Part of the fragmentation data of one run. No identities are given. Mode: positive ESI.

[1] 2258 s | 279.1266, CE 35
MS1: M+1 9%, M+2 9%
strong (>30%): 193.1486 221.0757 235.0081 263.0041
medium (5-30%): 204.9016 207.0466 209.2206 237.0850 253.0861 261.1558

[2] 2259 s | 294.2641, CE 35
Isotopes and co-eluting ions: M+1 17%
strong (>30%): 249.0577
medium (5-30%): 250.0846 275.1768 277.2920

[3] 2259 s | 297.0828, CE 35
strong (>30%): 281.0522
medium (5-30%): 279.2433

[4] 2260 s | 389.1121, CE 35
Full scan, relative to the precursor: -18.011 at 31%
strong (>30%): 297.0617
medium (5-30%): 149.0487 166.8341 223.1325 225.0821 324.8463 325.7585 343.1448 371.0158
weak (<5%): 371.9895

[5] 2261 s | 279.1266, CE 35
strong (>30%): 193.0775 221.0640 235.0315 263.0223
medium (5-30%): 204.9529 207.0748 209.0871 237.0434 253.0753 261.2719

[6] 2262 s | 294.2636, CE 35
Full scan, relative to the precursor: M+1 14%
strong (>30%): 249.0354
medium (5-30%): 250.1082 275.1416 277.2757

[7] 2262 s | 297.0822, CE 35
strong (>30%): 281.1229
medium (5-30%): 279.2653

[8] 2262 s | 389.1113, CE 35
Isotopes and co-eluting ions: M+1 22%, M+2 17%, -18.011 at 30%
strong (>30%): 296.9720
medium (5-30%): 149.1125 167.0036 223.0962 325.3389 326.1845 342.9302 370.9429
weak (<5%): 353.1335 371.8699

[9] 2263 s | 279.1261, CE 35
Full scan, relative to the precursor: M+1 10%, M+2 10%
strong (>30%): 193.0998 220.9808 235.0671 262.9641
medium (5-30%): 205.0042 207.1104 209.0343 243.2795 252.9080 261.2074

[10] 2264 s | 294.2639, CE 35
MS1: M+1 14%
strong (>30%): 249.0508
medium (5-30%): 250.1950 275.1339 277.2612

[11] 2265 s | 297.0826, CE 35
strong (>30%): 281.0587

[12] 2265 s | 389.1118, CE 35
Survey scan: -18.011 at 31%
strong (>30%): 297.0264 371.2272
medium (5-30%): 149.1824 223.0307 325.1963 343.0627 370.3333
weak (<5%): 167.1615 353.2082

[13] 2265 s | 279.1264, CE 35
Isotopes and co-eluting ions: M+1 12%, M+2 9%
strong (>30%): 193.1636 221.0052 235.1152 263.0952
medium (5-30%): 204.8217 207.1239 209.0636 237.1202 253.0320 261.2253

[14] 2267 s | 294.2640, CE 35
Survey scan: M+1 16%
strong (>30%): 249.0541
medium (5-30%): 250.1292 275.1782 277.1569

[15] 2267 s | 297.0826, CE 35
strong (>30%): 281.0575
medium (5-30%): 279.2581

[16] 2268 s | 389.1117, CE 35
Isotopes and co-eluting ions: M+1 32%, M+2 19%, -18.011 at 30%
strong (>30%): 297.0074
medium (5-30%): 149.0893 166.8524 223.2576 325.0375 342.7581 370.1444 370.7448 371.3852
weak (<5%): 353.2996

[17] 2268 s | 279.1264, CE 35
strong (>30%): 193.0569 221.0843 235.1198 263.1164
medium (5-30%): 201.1322 207.0471 209.0963 237.1906 253.0372 261.2109

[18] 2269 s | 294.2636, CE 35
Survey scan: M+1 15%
strong (>30%): 249.0260
medium (5-30%): 250.1424 275.1949 276.1118 277.1955
weak (<5%): 123.0903

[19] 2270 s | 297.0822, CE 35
strong (>30%): 281.0488
medium (5-30%): 279.2018

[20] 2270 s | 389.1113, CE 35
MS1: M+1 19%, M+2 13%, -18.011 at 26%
strong (>30%): 297.1621 370.9674
medium (5-30%): 166.8910 324.9745 343.1511 353.1341 371.8506
weak (<5%): 325.7467 379.6757

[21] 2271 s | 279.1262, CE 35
strong (>30%): 193.0992 220.9843 235.0446 263.0067
medium (5-30%): 201.1190 205.0110 207.1488 209.1053 252.9908 261.1852

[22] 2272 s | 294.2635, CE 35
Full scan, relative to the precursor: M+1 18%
strong (>30%): 249.1026
medium (5-30%): 250.1287 275.2133 277.1417
weak (<5%): 237.1115

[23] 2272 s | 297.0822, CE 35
strong (>30%): 281.1071
medium (5-30%): 279.2983

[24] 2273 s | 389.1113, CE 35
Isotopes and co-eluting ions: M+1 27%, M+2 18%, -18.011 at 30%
strong (>30%): 297.0122
medium (5-30%): 149.0777 166.9444 223.1884 225.1365 325.1710 326.2915 342.9069 371.2365
weak (<5%): 309.3058

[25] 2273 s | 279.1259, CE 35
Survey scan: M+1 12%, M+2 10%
strong (>30%): 193.0454 221.0615 234.9790 263.0881
medium (5-30%): 204.8727 207.1086 209.1132 237.1113 253.0861 261.2308

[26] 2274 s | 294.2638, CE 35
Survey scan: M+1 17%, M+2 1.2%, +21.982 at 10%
strong (>30%): 249.0802
medium (5-30%): 250.1034 275.2460 277.2116

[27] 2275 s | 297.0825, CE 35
strong (>30%): 281.0801
medium (5-30%): 279.1329

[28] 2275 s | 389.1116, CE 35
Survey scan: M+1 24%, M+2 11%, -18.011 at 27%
strong (>30%): 296.9349
medium (5-30%): 149.0948 166.9331 223.0843 325.3123 343.1022 370.2380 371.1501
weak (<5%): 133.1530 329.7968

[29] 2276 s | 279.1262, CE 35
strong (>30%): 193.0289 221.0653 235.0956 263.1501
medium (5-30%): 204.9360 207.0535 209.0211 237.0259 253.0356 261.1794

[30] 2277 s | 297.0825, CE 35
strong (>30%): 281.0212
medium (5-30%): 279.2198 282.0695

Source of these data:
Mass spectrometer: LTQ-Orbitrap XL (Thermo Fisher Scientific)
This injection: blank or medium control
Project: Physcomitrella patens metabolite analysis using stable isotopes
